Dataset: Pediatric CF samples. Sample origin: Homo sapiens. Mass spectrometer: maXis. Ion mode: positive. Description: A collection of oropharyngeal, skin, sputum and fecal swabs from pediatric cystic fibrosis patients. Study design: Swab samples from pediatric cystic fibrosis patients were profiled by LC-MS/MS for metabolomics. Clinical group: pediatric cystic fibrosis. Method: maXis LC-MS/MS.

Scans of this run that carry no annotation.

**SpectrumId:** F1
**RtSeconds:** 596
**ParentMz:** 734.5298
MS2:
{138.0880, 2};
{151.1143, 2};
{157.1172, 3};
{175.1463, 2};
{176.1034, 2};
{184.0710, 20};
{195.1345, 3};
{209.1176, 2};
{242.1626, 2};
{243.1616, 2};
{251.1532, 2};
{261.2232, 2};
{273.0365, 2};
{305.2449, 3};
{321.2465, 3};
{322.2581, 2};
{337.1051, 7};
{340.2791, 2};
{366.1353, 2};
{414.2994, 7};
{415.3015, 11};
{422.3647, 2};
{454.2928, 46};
{455.2921, 13};
{456.3076, 2};
{465.3480, 2};
{491.3609, 2};
{493.3768, 2};
{570.4708, 7};
{570.8463, 2};
{599.4366, 2};
{731.4668, 2};
{731.5483, 3};
{732.5345, 2};
{732.5959, 3};
{734.5292, 100}
$$$$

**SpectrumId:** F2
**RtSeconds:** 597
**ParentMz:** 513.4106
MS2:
{96.0908, 3};
{99.0570, 2};
{112.0739, 2};
{121.0953, 3};
{123.0404, 2};
{126.1002, 2};
{133.0954, 3};
{137.0946, 2};
{140.0646, 3};
{152.0630, 3};
{153.0849, 4};
{165.1585, 2};
{168.1051, 2};
{181.1190, 3};
{193.1221, 3};
{195.0970, 2};
{195.1437, 2};
{199.1629, 4};
{213.1479, 2};
{233.1139, 3};
{233.1511, 2};
{244.1924, 3};
{267.1583, 3};
{281.2392, 2};
{283.2802, 2};
{288.2173, 2};
{320.2570, 2};
{379.3446, 2};
{425.2933, 2};
{511.3402, 2};
{511.3945, 18};
{511.6118, 2};
{513.4111, 100}
$$$$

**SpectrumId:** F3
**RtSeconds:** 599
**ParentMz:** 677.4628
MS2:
{83.0834, 2};
{101.0550, 3};
{121.0962, 3};
{123.1130, 2};
{125.0599, 2};
{133.0789, 2};
{161.1288, 3};
{189.1065, 2};
{189.1631, 2};
{193.1615, 2};
{227.1971, 5};
{239.0895, 4};
{249.2137, 3};
{279.0820, 3};
{280.1665, 2};
{283.2600, 6};
{289.1924, 2};
{326.1612, 2};
{337.1020, 40};
{338.1090, 6};
{357.2750, 3};
{361.2278, 2};
{365.1335, 100};
{366.1377, 13};
{377.3181, 3};
{421.2126, 3};
{475.1832, 3};
{489.3637, 6};
{491.3700, 3};
{505.3463, 7};
{619.4315, 3};
{673.5038, 2};
{674.4823, 7};
{675.4656, 4};
{675.5328, 3};
{677.4565, 44}
$$$$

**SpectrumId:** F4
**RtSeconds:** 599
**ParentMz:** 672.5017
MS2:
{95.0803, 20};
{127.1059, 11};
{165.0889, 11};
{173.1126, 13};
{189.1066, 17};
{194.1030, 10};
{195.1343, 11};
{215.1736, 11};
{221.0758, 11};
{227.1242, 100};
{233.0768, 20};
{237.0697, 17};
{239.0929, 13};
{254.2532, 12};
{259.1691, 10};
{279.0959, 13};
{294.1294, 22};
{335.2210, 15};
{343.2251, 11};
{361.2370, 16};
{362.2383, 12};
{381.2374, 16};
{382.2193, 20};
{396.2662, 15};
{399.1997, 11};
{399.2377, 58};
{400.2421, 18};
{467.3725, 33};
{468.3784, 19};
{483.3633, 23};
{499.3417, 12};
{529.3687, 11};
{601.4467, 25};
{637.4574, 22};
{669.5027, 33};
{670.5089, 12}
$$$$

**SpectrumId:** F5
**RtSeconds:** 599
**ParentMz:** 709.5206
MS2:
{87.0413, 4};
{117.0878, 4};
{139.0752, 4};
{145.0835, 4};
{157.1170, 11};
{159.1157, 4};
{163.0898, 5};
{166.1236, 5};
{175.1283, 18};
{184.0687, 5};
{201.1686, 5};
{211.1697, 4};
{215.1786, 7};
{233.1696, 8};
{253.1925, 7};
{265.0984, 5};
{297.2554, 4};
{313.3045, 4};
{322.2544, 4};
{332.7288, 5};
{339.2634, 6};
{365.1345, 99};
{366.1395, 8};
{367.1501, 4};
{369.2430, 4};
{395.3754, 5};
{413.2824, 6};
{414.2970, 100};
{415.2957, 8};
{432.3106, 7};
{471.2765, 4};
{483.3496, 6};
{641.4211, 6};
{707.1633, 14};
{707.4966, 9};
{709.5192, 27}
$$$$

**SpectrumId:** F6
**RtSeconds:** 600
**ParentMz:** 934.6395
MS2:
{102.0649, 15};
{175.1041, 14};
{185.1512, 14};
{221.1322, 17};
{223.1308, 13};
{227.1258, 15};
{259.2286, 16};
{415.3189, 20};
{417.1767, 16};
{471.2263, 47};
{472.2417, 22};
{527.3003, 100};
{528.3074, 39};
{555.3696, 19};
{563.2286, 22};
{581.2435, 63};
{582.2640, 17};
{583.3563, 30};
{584.3646, 16};
{591.3856, 17};
{591.4556, 18};
{623.4269, 14};
{637.2946, 80};
{638.3060, 31};
{640.4254, 17};
{675.3560, 23};
{693.3622, 88};
{694.3653, 55};
{695.3556, 25};
{731.4095, 29};
{749.4216, 41};
{749.5084, 13};
{930.6550, 16};
{931.6469, 20};
{932.6745, 18};
{934.6345, 37}
$$$$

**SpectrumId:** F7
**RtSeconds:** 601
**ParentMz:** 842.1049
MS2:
{99.0785, 15};
{117.0867, 47};
{157.1202, 22};
{159.1369, 16};
{175.1303, 100};
{176.1345, 16};
{186.1216, 19};
{233.1736, 76};
{244.1663, 26};
{273.1831, 19};
{291.2097, 20};
{302.2031, 16};
{309.2267, 18};
{329.2460, 16};
{337.1009, 15};
{389.2578, 15};
{407.3013, 11};
{440.3246, 17};
{447.2901, 18};
{465.3399, 28};
{505.3321, 27};
{563.3792, 31};
{621.4153, 21};
{622.4391, 12};
{679.4626, 17};
{680.4573, 12};
{732.5461, 13};
{737.5054, 23};
{795.5314, 15};
{838.5529, 13};
{838.6383, 12};
{839.5661, 29};
{839.6188, 43};
{840.4678, 12};
{840.5760, 16};
{842.1030, 61}
$$$$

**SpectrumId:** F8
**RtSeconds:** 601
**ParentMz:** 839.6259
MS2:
{115.0694, 19};
{117.0873, 56};
{133.0855, 17};
{157.1173, 51};
{159.1353, 21};
{175.1299, 100};
{186.1197, 62};
{233.1739, 81};
{251.1825, 22};
{270.7044, 16};
{273.1777, 17};
{291.2141, 56};
{292.2200, 16};
{302.2065, 19};
{310.2768, 23};
{349.2560, 36};
{350.2631, 22};
{357.7663, 16};
{387.2958, 16};
{389.2509, 29};
{407.2970, 17};
{445.3333, 20};
{447.2949, 52};
{465.3400, 28};
{505.3223, 19};
{561.3607, 24};
{563.3795, 19};
{616.4601, 28};
{679.4556, 19};
{732.5414, 16};
{795.5565, 18};
{836.4750, 24};
{836.6169, 20};
{837.4616, 90};
{837.6397, 26};
{839.6351, 95}
$$$$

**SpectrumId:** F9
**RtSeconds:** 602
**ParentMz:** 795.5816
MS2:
{117.0867, 43};
{139.1620, 11};
{157.1196, 35};
{163.0780, 12};
{175.1364, 18};
{184.0709, 100};
{185.0731, 15};
{195.1393, 13};
{200.1149, 20};
{203.1242, 28};
{215.1386, 16};
{233.1702, 50};
{258.1553, 23};
{262.1720, 11};
{273.2029, 13};
{284.6977, 11};
{287.1840, 12};
{290.1957, 11};
{291.2277, 15};
{311.2930, 25};
{313.7294, 21};
{353.0104, 11};
{363.2524, 13};
{417.2384, 15};
{422.3916, 12};
{447.3039, 13};
{491.3708, 14};
{607.5588, 11};
{653.5563, 12};
{735.5191, 11};
{791.6788, 16};
{792.5818, 25};
{792.6631, 14};
{793.4637, 13};
{793.5833, 37};
{795.5834, 87}
$$$$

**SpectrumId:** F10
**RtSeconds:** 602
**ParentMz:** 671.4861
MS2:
{145.0930, 6};
{155.0594, 5};
{167.0997, 5};
{177.1096, 5};
{177.1600, 6};
{179.1430, 6};
{191.0991, 7};
{195.2063, 5};
{210.0713, 6};
{215.0913, 6};
{227.1250, 6};
{244.1390, 6};
{261.1482, 5};
{262.1409, 6};
{283.2520, 6};
{291.1953, 12};
{294.1361, 12};
{325.2123, 8};
{326.2480, 6};
{335.2153, 9};
{336.2182, 10};
{337.2702, 7};
{340.2014, 7};
{357.2845, 7};
{366.1409, 9};
{369.2311, 7};
{381.2089, 6};
{391.2484, 11};
{403.2234, 8};
{417.2225, 7};
{448.4213, 6};
{545.4331, 7};
{669.4896, 7};
{669.5329, 7};
{669.9764, 6};
{671.4846, 100}
$$$$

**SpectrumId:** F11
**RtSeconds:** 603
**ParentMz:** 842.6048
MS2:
{99.0754, 21};
{115.0700, 22};
{117.0866, 55};
{157.1166, 31};
{159.1359, 16};
{175.1303, 79};
{186.1205, 39};
{206.1366, 27};
{215.1423, 37};
{233.1720, 100};
{234.1749, 14};
{235.1574, 21};
{244.1669, 28};
{273.1817, 34};
{291.2152, 46};
{331.2077, 17};
{349.2583, 23};
{367.2708, 19};
{386.7946, 14};
{389.2473, 38};
{447.2897, 24};
{505.3384, 44};
{563.3712, 29};
{621.4154, 19};
{679.4634, 28};
{737.5049, 27};
{795.5427, 17};
{838.4608, 17};
{839.4806, 33};
{839.5687, 21};
{839.6418, 24};
{839.6841, 24};
{840.1299, 19};
{840.5788, 19};
{840.6539, 28};
{842.6080, 83}
$$$$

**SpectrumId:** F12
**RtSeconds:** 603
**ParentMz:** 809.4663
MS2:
{115.0713, 3};
{117.0867, 6};
{157.1205, 2};
{173.1143, 2};
{184.0699, 8};
{185.0751, 2};
{199.0869, 2};
{233.1714, 2};
{279.2294, 2};
{283.2609, 44};
{284.2640, 4};
{291.2232, 2};
{315.0191, 2};
{341.0074, 3};
{359.0162, 2};
{365.1372, 7};
{366.1469, 3};
{389.2537, 3};
{398.0850, 2};
{407.2058, 2};
{415.1028, 2};
{465.3640, 2};
{528.2119, 2};
{605.5426, 2};
{621.4236, 2};
{623.4849, 2};
{623.5109, 2};
{627.5453, 2};
{735.4078, 3};
{747.4939, 2};
{752.5331, 2};
{753.3940, 2};
{806.5676, 3};
{807.5333, 3};
{807.5756, 6};
{809.4655, 100}
$$$$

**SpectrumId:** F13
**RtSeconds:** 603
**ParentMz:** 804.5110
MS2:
{89.0533, 8};
{133.0837, 8};
{146.9796, 10};
{223.0232, 10};
{241.0363, 7};
{269.0317, 13};
{283.2599, 54};
{295.0002, 13};
{313.0150, 16};
{335.1469, 7};
{337.0922, 8};
{341.0123, 100};
{342.0145, 16};
{359.0236, 79};
{360.0303, 9};
{365.1346, 21};
{389.3135, 8};
{397.0723, 11};
{409.2098, 7};
{415.0904, 31};
{416.0814, 11};
{437.2205, 7};
{471.1519, 32};
{472.1560, 9};
{489.3882, 23};
{527.2106, 39};
{623.5074, 8};
{736.5341, 8};
{747.4871, 8};
{747.5146, 10};
{800.5377, 11};
{801.0476, 17};
{801.5533, 17};
{801.6304, 9};
{802.0296, 12};
{802.5537, 16}
$$$$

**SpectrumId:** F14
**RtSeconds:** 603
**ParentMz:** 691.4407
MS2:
{124.0826, 4};
{133.0919, 4};
{195.1213, 6};
{205.0857, 4};
{209.1516, 4};
{213.1871, 7};
{243.2059, 3};
{251.0875, 27};
{252.0892, 3};
{263.1410, 4};
{265.1375, 4};
{269.1056, 13};
{270.1041, 9};
{283.2361, 5};
{283.2614, 4};
{293.2177, 5};
{307.1875, 4};
{311.2951, 6};
{323.2533, 6};
{325.1668, 4};
{347.1424, 7};
{353.1677, 4};
{361.2517, 3};
{435.2430, 4};
{519.2968, 3};
{520.3012, 5};
{579.3002, 4};
{581.3438, 4};
{610.4614, 5};
{631.4166, 11};
{631.4629, 7};
{632.4228, 3};
{680.0113, 4};
{688.4783, 27};
{689.4716, 24};
{691.4390, 100}
$$$$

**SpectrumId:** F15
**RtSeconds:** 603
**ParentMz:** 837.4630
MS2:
{115.0704, 4};
{117.0863, 14};
{133.0842, 3};
{157.1174, 11};
{175.1293, 16};
{176.1367, 3};
{184.0709, 3};
{215.1625, 3};
{233.1718, 17};
{251.1811, 3};
{291.2147, 10};
{309.2243, 3};
{309.2767, 21};
{310.2770, 6};
{311.2876, 4};
{335.1678, 3};
{349.2577, 5};
{367.2677, 5};
{389.2484, 3};
{407.2985, 5};
{465.3383, 3};
{483.3496, 8};
{505.3362, 5};
{563.3832, 5};
{564.3848, 3};
{616.4680, 3};
{621.4151, 5};
{732.5449, 3};
{781.4017, 3};
{795.5400, 3};
{833.4927, 3};
{834.4680, 4};
{834.5997, 3};
{834.6892, 3};
{835.4899, 16};
{837.4611, 100}
$$$$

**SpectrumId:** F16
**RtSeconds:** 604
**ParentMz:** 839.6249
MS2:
{101.0909, 7};
{115.0716, 7};
{117.0867, 28};
{157.1188, 15};
{159.1339, 10};
{175.1301, 32};
{204.1492, 7};
{215.1433, 17};
{233.1711, 32};
{234.1740, 8};
{244.1625, 19};
{262.1926, 7};
{271.2103, 6};
{291.2135, 20};
{331.2336, 7};
{331.7330, 6};
{349.2562, 10};
{367.2700, 7};
{407.2969, 15};
{425.3167, 7};
{447.2929, 11};
{483.3477, 6};
{500.3766, 6};
{505.3354, 11};
{563.3840, 8};
{621.4244, 7};
{622.4248, 7};
{674.5062, 6};
{679.4579, 12};
{737.5096, 13};
{835.4819, 7};
{836.4967, 10};
{837.4589, 100};
{837.5515, 8};
{837.6333, 7};
{839.6327, 28}
$$$$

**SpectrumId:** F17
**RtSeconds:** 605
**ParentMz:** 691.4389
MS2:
{93.0697, 4};
{153.1219, 5};
{184.0743, 7};
{189.0970, 5};
{195.1185, 5};
{225.1084, 5};
{231.2041, 4};
{233.0781, 11};
{234.0770, 5};
{249.1040, 5};
{251.0868, 20};
{252.0917, 18};
{261.2186, 5};
{269.0996, 34};
{270.1026, 5};
{277.2116, 6};
{278.2129, 5};
{279.2298, 7};
{283.2677, 7};
{305.2558, 4};
{307.1612, 6};
{308.1451, 5};
{345.2391, 5};
{395.2578, 4};
{404.2036, 4};
{516.3409, 4};
{519.2859, 6};
{571.3934, 4};
{579.3094, 6};
{580.3217, 5};
{631.4154, 19};
{632.4138, 7};
{633.4443, 5};
{688.4790, 40};
{689.4703, 31};
{691.4387, 100}
$$$$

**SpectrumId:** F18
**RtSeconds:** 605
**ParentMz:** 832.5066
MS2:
{89.0565, 21};
{117.0868, 19};
{175.1292, 31};
{177.1083, 14};
{183.2097, 19};
{233.1752, 35};
{309.2771, 99};
{310.2820, 40};
{321.0150, 21};
{322.9945, 20};
{335.1396, 29};
{349.0140, 14};
{351.0706, 19};
{367.0276, 25};
{369.0125, 14};
{379.0667, 14};
{379.1403, 15};
{407.1297, 17};
{409.2125, 17};
{425.1388, 20};
{435.1978, 22};
{437.2215, 15};
{463.1968, 13};
{479.1540, 13};
{481.2065, 18};
{489.3862, 15};
{503.3248, 13};
{537.2689, 83};
{538.2715, 35};
{610.2950, 13};
{639.3353, 100};
{640.3383, 57};
{641.3400, 15};
{679.4478, 18};
{829.6389, 44};
{830.6443, 30}
$$$$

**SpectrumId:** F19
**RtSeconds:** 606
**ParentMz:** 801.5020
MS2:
{152.0479, 4};
{177.1062, 4};
{184.0711, 22};
{185.1512, 4};
{215.1333, 4};
{281.0255, 5};
{283.2269, 4};
{303.1973, 3};
{309.0198, 5};
{309.2803, 5};
{337.0181, 11};
{337.0991, 8};
{338.0229, 4};
{355.0271, 100};
{356.0271, 7};
{359.0265, 4};
{365.1315, 5};
{367.1112, 4};
{373.0307, 3};
{389.2381, 4};
{411.0907, 21};
{412.3342, 4};
{429.1053, 9};
{467.1549, 8};
{497.3679, 4};
{505.3378, 5};
{589.3516, 4};
{621.4020, 3};
{629.4848, 4};
{737.5145, 3};
{781.5740, 5};
{797.5838, 8};
{798.0900, 3};
{798.5909, 5};
{798.6738, 5};
{799.5750, 15}
$$$$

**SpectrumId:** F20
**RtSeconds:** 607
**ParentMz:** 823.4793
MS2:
{117.0866, 1};
{184.0693, 3};
{265.0295, 1};
{309.0237, 1};
{309.2837, 1};
{322.2447, 1};
{323.2578, 1};
{325.2707, 1};
{326.2745, 1};
{327.1996, 1};
{337.0209, 1};
{355.0274, 5};
{356.0298, 4};
{357.0317, 3};
{365.1328, 1};
{367.2747, 1};
{411.0969, 1};
{412.0901, 1};
{413.0997, 1};
{429.3683, 1};
{431.1047, 1};
{486.1585, 1};
{509.3968, 1};
{563.3629, 1};
{693.3398, 1};
{694.3419, 1};
{767.4067, 1};
{768.4163, 1};
{821.4608, 6};
{821.5390, 1};
{823.4790, 100}
$$$$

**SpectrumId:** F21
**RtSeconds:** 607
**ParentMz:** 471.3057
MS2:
{97.0613, 6};
{123.0768, 5};
{123.1119, 3};
{145.0967, 3};
{151.0678, 5};
{175.1393, 4};
{188.1143, 3};
{199.1101, 4};
{233.2207, 4};
{243.1004, 4};
{255.1495, 3};
{277.2159, 3};
{309.2785, 3};
{337.1135, 9};
{401.3011, 7};
{468.2484, 3};
{468.3907, 6};
{469.3891, 13};
{471.3019, 100}
$$$$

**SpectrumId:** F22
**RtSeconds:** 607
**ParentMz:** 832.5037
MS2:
{117.0856, 22};
{157.1201, 8};
{175.1278, 22};
{184.0689, 8};
{233.1719, 17};
{309.2227, 9};
{309.2751, 80};
{310.2798, 11};
{335.1445, 12};
{351.0657, 12};
{351.0891, 10};
{369.0436, 11};
{379.0673, 9};
{407.1295, 15};
{409.2201, 8};
{423.0844, 10};
{425.0656, 9};
{429.2882, 9};
{435.1964, 31};
{447.2984, 18};
{453.1404, 12};
{481.2090, 31};
{505.3251, 8};
{509.2958, 8};
{537.2687, 100};
{538.2676, 15};
{539.2886, 9};
{553.4413, 8};
{611.3458, 12};
{622.4189, 8};
{639.3386, 73};
{640.3413, 25};
{737.4911, 11};
{829.5646, 9};
{829.6340, 19};
{830.6354, 15}
$$$$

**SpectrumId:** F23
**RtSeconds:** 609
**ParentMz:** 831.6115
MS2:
{87.0385, 13};
{115.0726, 19};
{117.0868, 65};
{157.1239, 16};
{159.1341, 14};
{175.1268, 55};
{215.1569, 25};
{232.1550, 16};
{233.1718, 41};
{251.1839, 14};
{291.2080, 24};
{308.2058, 15};
{309.2285, 14};
{309.2774, 53};
{313.1879, 14};
{349.2620, 19};
{379.1278, 16};
{389.2447, 14};
{447.2919, 14};
{505.3322, 15};
{537.2605, 20};
{542.3885, 23};
{561.3688, 22};
{563.3854, 19};
{583.2733, 15};
{611.3398, 45};
{639.3322, 100};
{640.3498, 25};
{713.4124, 26};
{733.5500, 14};
{739.4094, 21};
{827.6050, 23};
{828.6183, 31};
{828.6820, 19};
{829.5683, 27};
{829.6252, 69}
$$$$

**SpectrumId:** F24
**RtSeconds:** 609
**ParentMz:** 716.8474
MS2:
{115.0710, 21};
{117.0864, 48};
{157.1199, 29};
{175.1301, 100};
{184.0736, 27};
{215.1592, 16};
{233.1711, 64};
{283.2595, 18};
{291.2203, 28};
{307.2569, 15};
{309.2282, 18};
{337.1026, 21};
{349.2529, 18};
{367.2666, 13};
{389.2382, 21};
{401.2899, 11};
{407.2931, 23};
{421.3568, 14};
{425.3123, 19};
{435.8051, 12};
{447.2896, 23};
{465.3492, 15};
{516.4828, 14};
{534.4771, 19};
{541.3836, 21};
{545.3627, 12};
{563.3821, 13};
{577.5081, 39};
{578.5194, 14};
{616.4616, 20};
{679.4542, 21};
{696.5353, 19};
{713.5198, 17};
{713.5720, 15};
{714.5342, 14};
{715.1917, 12}
$$$$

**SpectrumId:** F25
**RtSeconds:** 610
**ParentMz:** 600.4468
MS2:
{77.9629, 3};
{135.0780, 3};
{151.0729, 10};
{158.0770, 2};
{158.9606, 2};
{161.0564, 10};
{179.0668, 17};
{180.0649, 5};
{189.0530, 10};
{191.0584, 2};
{197.0790, 9};
{207.0629, 47};
{208.0646, 5};
{221.1629, 3};
{225.0727, 100};
{226.0762, 16};
{227.0847, 3};
{235.1083, 3};
{243.0832, 5};
{254.1649, 2};
{264.1212, 5};
{264.2340, 2};
{281.1394, 8};
{282.1354, 4};
{286.1037, 2};
{299.1480, 7};
{317.1759, 10};
{319.2269, 4};
{320.2008, 2};
{322.1865, 6};
{323.1884, 3};
{365.1297, 6};
{379.2067, 2};
{490.3151, 3};
{597.4135, 4};
{597.4615, 10}
$$$$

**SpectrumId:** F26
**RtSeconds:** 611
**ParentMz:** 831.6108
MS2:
{85.0965, 20};
{101.0919, 17};
{115.0737, 50};
{117.0849, 40};
{157.1154, 47};
{175.1280, 47};
{177.1064, 19};
{207.1372, 18};
{215.1645, 26};
{231.1534, 24};
{233.1706, 77};
{234.1749, 30};
{273.2066, 19};
{291.2126, 54};
{309.2858, 54};
{331.2551, 23};
{349.2623, 41};
{367.2758, 24};
{383.2006, 22};
{425.3091, 28};
{447.2897, 28};
{465.3467, 36};
{501.4928, 20};
{505.3201, 18};
{510.4061, 19};
{523.3841, 27};
{538.2717, 21};
{563.3787, 24};
{639.3423, 43};
{640.3201, 24};
{679.4705, 18};
{713.4050, 20};
{735.4811, 18};
{827.6350, 28};
{828.6189, 42};
{829.6249, 100}
$$$$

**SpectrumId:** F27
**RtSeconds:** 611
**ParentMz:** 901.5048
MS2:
{134.0869, 3};
{163.1111, 6};
{171.1054, 4};
{177.1057, 5};
{193.1216, 4};
{200.1678, 4};
{204.1603, 5};
{267.2614, 3};
{277.2109, 3};
{281.1387, 5};
{283.2558, 7};
{289.0648, 3};
{307.1439, 3};
{309.2734, 8};
{355.1884, 3};
{366.1299, 5};
{406.1840, 7};
{441.2902, 3};
{471.3086, 3};
{472.3033, 3};
{495.3127, 3};
{501.3107, 3};
{577.2530, 3};
{587.5550, 3};
{588.5424, 5};
{635.3364, 4};
{661.4097, 3};
{671.3316, 3};
{805.5715, 3};
{834.4658, 3};
{836.6031, 3};
{845.4350, 5};
{897.6874, 3};
{898.6242, 5};
{899.6328, 11};
{901.5032, 100}
$$$$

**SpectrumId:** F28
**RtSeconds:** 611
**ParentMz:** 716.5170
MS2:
{87.0415, 13};
{115.0703, 26};
{117.0880, 18};
{133.0883, 9};
{157.1216, 18};
{175.1286, 100};
{191.0969, 9};
{195.1505, 16};
{233.1729, 65};
{282.1873, 8};
{283.2579, 16};
{291.2122, 17};
{291.7172, 9};
{299.7214, 12};
{309.2284, 22};
{309.2801, 12};
{337.1093, 11};
{343.2645, 9};
{349.2555, 16};
{367.2597, 10};
{438.2967, 9};
{447.2897, 10};
{465.3300, 9};
{483.3520, 15};
{505.3323, 13};
{517.4808, 9};
{536.4860, 10};
{541.3989, 11};
{563.3840, 13};
{577.5184, 25};
{578.5163, 10};
{621.4162, 15};
{674.5175, 13};
{679.4610, 12};
{713.5025, 11};
{714.5336, 11}
$$$$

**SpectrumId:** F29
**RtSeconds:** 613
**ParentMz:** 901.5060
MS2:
{90.0636, 4};
{115.0787, 4};
{131.0710, 4};
{133.0799, 7};
{199.1668, 8};
{200.1815, 3};
{223.1333, 4};
{239.1530, 3};
{262.2606, 3};
{284.1687, 3};
{291.2732, 4};
{321.2399, 3};
{350.1334, 5};
{365.1382, 4};
{374.7472, 4};
{383.3172, 4};
{392.2282, 5};
{406.1902, 3};
{447.1297, 4};
{452.0695, 3};
{466.3760, 4};
{487.3023, 3};
{489.3983, 4};
{513.3262, 3};
{565.1985, 5};
{578.2835, 3};
{587.4486, 3};
{605.3326, 7};
{635.3337, 7};
{636.3496, 4};
{762.5656, 4};
{898.6412, 6};
{898.7407, 4};
{899.6188, 13};
{899.6879, 11};
{901.5032, 100}
$$$$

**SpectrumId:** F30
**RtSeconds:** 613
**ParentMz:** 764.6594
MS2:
{146.9766, 4};
{155.1039, 3};
{177.1061, 3};
{179.1042, 3};
{183.0969, 4};
{184.0723, 33};
{197.1204, 5};
{217.1450, 4};
{260.2378, 4};
{263.1997, 3};
{264.2015, 5};
{283.1725, 3};
{283.2613, 100};
{284.2617, 15};
{311.1963, 3};
{317.2172, 4};
{317.2970, 4};
{323.2559, 4};
{337.1030, 31};
{338.1156, 6};
{366.1389, 3};
{381.1241, 3};
{399.3204, 3};
{407.2290, 4};
{447.3429, 3};
{449.3419, 4};
{452.3307, 4};
{475.0016, 3};
{622.4371, 3};
{723.4852, 4};
{725.4835, 3};
{761.5276, 4};
{761.6058, 3};
{762.5177, 10};
{762.5534, 10};
{764.6602, 12}
$$$$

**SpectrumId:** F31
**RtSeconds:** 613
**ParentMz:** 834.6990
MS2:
{82.0839, 5};
{115.0720, 10};
{117.0886, 17};
{123.1116, 6};
{133.0855, 7};
{135.1060, 8};
{157.1162, 8};
{173.1149, 10};
{175.1302, 11};
{177.1106, 13};
{183.2087, 7};
{193.1510, 5};
{233.1702, 16};
{249.1664, 5};
{265.2187, 8};
{283.2667, 5};
{291.2373, 9};
{309.2757, 100};
{310.2856, 22};
{311.2878, 5};
{327.7555, 6};
{335.2901, 6};
{337.1099, 8};
{353.3056, 11};
{371.2361, 5};
{389.2520, 6};
{523.3271, 10};
{599.4188, 5};
{639.3416, 7};
{735.3860, 19};
{736.3976, 5};
{830.6270, 10};
{831.5782, 11};
{831.6209, 16};
{832.6032, 13};
{834.7041, 26}
$$$$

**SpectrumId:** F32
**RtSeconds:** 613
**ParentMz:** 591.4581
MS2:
{93.0677, 8};
{123.1093, 6};
{125.0964, 8};
{141.1254, 7};
{155.1374, 7};
{158.1049, 6};
{159.1113, 7};
{183.0756, 6};
{183.0941, 6};
{186.1203, 11};
{192.1306, 8};
{195.0933, 7};
{198.1556, 7};
{209.0733, 6};
{211.0570, 11};
{220.0920, 7};
{227.1918, 7};
{235.1386, 6};
{239.1414, 7};
{249.1454, 7};
{260.2357, 8};
{263.1509, 7};
{275.1675, 7};
{283.2642, 17};
{297.2533, 6};
{299.1810, 7};
{306.1786, 6};
{307.1881, 13};
{309.1533, 7};
{335.2184, 12};
{337.1076, 7};
{479.4160, 6};
{487.3658, 6};
{588.5513, 8};
{589.4355, 33};
{591.4605, 100}
$$$$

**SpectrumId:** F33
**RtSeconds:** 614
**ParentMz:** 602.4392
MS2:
{135.0763, 10};
{151.0738, 7};
{161.0604, 6};
{169.0852, 7};
{179.0676, 15};
{193.1117, 5};
{197.0740, 9};
{207.0629, 27};
{208.0646, 9};
{225.0745, 87};
{226.0754, 12};
{235.1637, 5};
{278.2161, 6};
{281.1333, 11};
{295.2209, 7};
{311.2890, 9};
{317.1728, 39};
{318.1737, 8};
{319.1871, 20};
{322.1863, 7};
{324.2033, 9};
{345.1980, 11};
{346.2082, 6};
{347.2185, 18};
{360.1876, 6};
{365.1381, 14};
{378.1916, 6};
{433.2555, 11};
{490.3119, 34};
{491.3133, 9};
{545.3871, 17};
{599.4384, 8};
{599.4905, 5};
{600.4186, 20};
{600.4796, 10};
{602.4399, 100}
$$$$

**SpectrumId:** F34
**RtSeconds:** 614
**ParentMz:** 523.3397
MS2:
{89.0543, 5};
{113.0571, 5};
{127.0729, 9};
{133.0810, 7};
{141.0875, 6};
{171.1317, 7};
{195.0974, 6};
{223.1299, 9};
{224.1346, 5};
{235.1316, 4};
{271.1763, 4};
{278.1367, 4};
{296.1443, 4};
{311.2244, 5};
{323.2935, 6};
{337.1089, 4};
{349.2741, 6};
{391.2324, 5};
{471.3578, 5};
{503.3250, 5};
{509.3943, 4};
{520.4041, 4};
{521.3822, 8};
{523.3375, 100}
$$$$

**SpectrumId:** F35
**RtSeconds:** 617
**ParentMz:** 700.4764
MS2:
{96.0450, 3};
{189.1072, 4};
{246.1489, 6};
{262.2493, 32};
{263.1229, 3};
{263.2567, 8};
{265.2140, 3};
{274.1383, 6};
{280.2559, 3};
{284.1286, 3};
{285.1564, 3};
{291.2345, 8};
{302.1390, 4};
{309.2432, 8};
{309.2772, 5};
{311.2893, 7};
{320.1465, 16};
{321.1511, 6};
{337.2795, 3};
{339.2839, 4};
{364.2552, 4};
{394.2519, 4};
{419.2235, 4};
{518.4941, 9};
{528.3300, 7};
{529.3373, 3};
{530.3300, 4};
{536.4001, 3};
{588.3524, 5};
{590.3389, 3};
{640.4530, 14};
{641.4661, 4};
{696.5602, 3};
{697.5573, 24};
{698.5628, 8};
{700.4725, 100}
$$$$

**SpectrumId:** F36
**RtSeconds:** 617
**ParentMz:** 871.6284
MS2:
{115.0711, 28};
{117.0854, 52};
{157.1172, 79};
{159.1347, 30};
{175.1319, 100};
{186.1235, 37};
{204.1458, 30};
{215.1610, 23};
{231.1580, 26};
{233.1728, 88};
{270.7054, 32};
{273.2039, 29};
{291.2151, 66};
{302.2073, 63};
{325.2748, 26};
{328.7578, 23};
{349.2519, 41};
{360.7417, 24};
{367.2624, 45};
{386.7906, 29};
{415.8081, 27};
{447.2994, 29};
{476.3362, 21};
{505.3364, 21};
{553.4273, 50};
{563.3600, 30};
{616.4676, 44};
{621.4275, 37};
{737.4943, 29};
{738.5109, 31};
{795.5471, 25};
{868.6413, 42};
{868.6996, 59};
{869.1478, 49};
{869.6996, 49};
{871.6395, 98}
$$$$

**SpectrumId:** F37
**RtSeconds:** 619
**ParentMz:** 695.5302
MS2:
{91.0520, 9};
{131.0737, 8};
{143.1060, 8};
{177.1174, 11};
{228.1459, 9};
{239.1080, 7};
{245.2278, 9};
{246.1342, 8};
{250.2531, 15};
{256.1468, 10};
{261.1115, 7};
{262.2516, 85};
{262.3014, 8};
{263.2556, 12};
{292.1531, 32};
{320.1462, 86};
{321.1538, 21};
{322.1863, 10};
{322.3044, 7};
{325.2654, 16};
{376.2150, 7};
{377.3342, 13};
{395.3700, 10};
{396.3642, 10};
{400.3146, 10};
{417.3346, 8};
{441.1912, 7};
{501.4830, 9};
{518.4818, 10};
{519.4937, 9};
{539.3512, 10};
{692.4781, 13};
{693.3959, 7};
{693.5349, 54};
{693.6205, 15};
{695.5406, 100}
$$$$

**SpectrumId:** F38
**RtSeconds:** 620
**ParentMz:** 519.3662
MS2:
{81.0599, 3};
{111.0629, 2};
{133.0953, 3};
{141.0842, 2};
{153.0892, 5};
{159.0362, 3};
{159.1150, 2};
{171.1354, 13};
{177.1270, 2};
{182.0526, 2};
{217.1142, 3};
{231.0979, 3};
{231.1685, 2};
{233.1103, 64};
{233.1475, 2};
{234.1180, 12};
{235.1285, 44};
{236.1313, 7};
{261.1410, 2};
{269.1839, 3};
{301.2086, 3};
{321.2704, 2};
{337.0974, 2};
{337.2083, 3};
{351.1733, 2};
{407.2424, 23};
{408.2463, 6};
{444.3679, 3};
{463.2857, 3};
{488.3618, 2};
{500.4448, 2};
{515.8591, 2};
{516.4456, 2};
{517.3119, 3};
{517.3958, 14};
{519.3619, 100}
$$$$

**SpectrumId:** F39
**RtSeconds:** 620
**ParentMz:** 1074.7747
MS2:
{99.0766, 10};
{117.0868, 12};
{157.1194, 23};
{159.1344, 12};
{175.1293, 28};
{215.1519, 9};
{233.1710, 35};
{244.1647, 5};
{262.1953, 7};
{264.1777, 10};
{270.7014, 9};
{273.1819, 9};
{331.2286, 9};
{331.7301, 7};
{349.2609, 6};
{357.7733, 8};
{360.2507, 9};
{367.2681, 6};
{399.2217, 5};
{415.8137, 8};
{425.3163, 5};
{444.8613, 5};
{453.8427, 5};
{494.8777, 5};
{679.4471, 8};
{738.5026, 6};
{793.5754, 5};
{797.5667, 6};
{848.6289, 6};
{853.5884, 5};
{1071.6615, 6};
{1071.7916, 29};
{1072.3086, 27};
{1072.6606, 5};
{1072.8003, 29};
{1074.7679, 100}
$$$$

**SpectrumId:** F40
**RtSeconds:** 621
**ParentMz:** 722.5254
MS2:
{115.0717, 14};
{117.0877, 51};
{157.1195, 26};
{166.1253, 14};
{175.1299, 47};
{184.0727, 12};
{186.1163, 9};
{197.1160, 11};
{215.1567, 12};
{233.1722, 58};
{244.1635, 16};
{273.1742, 11};
{283.2602, 100};
{284.2657, 10};
{291.2142, 23};
{309.2249, 10};
{349.2570, 11};
{380.2446, 9};
{389.2484, 24};
{409.2565, 8};
{425.3112, 11};
{438.2863, 16};
{447.2916, 33};
{448.2895, 10};
{467.3098, 24};
{496.3219, 16};
{505.3367, 27};
{563.3782, 20};
{621.4177, 17};
{674.5159, 10};
{679.4628, 33};
{680.4638, 21};
{719.5016, 11};
{720.4929, 11};
{720.5349, 14};
{720.6265, 40}
$$$$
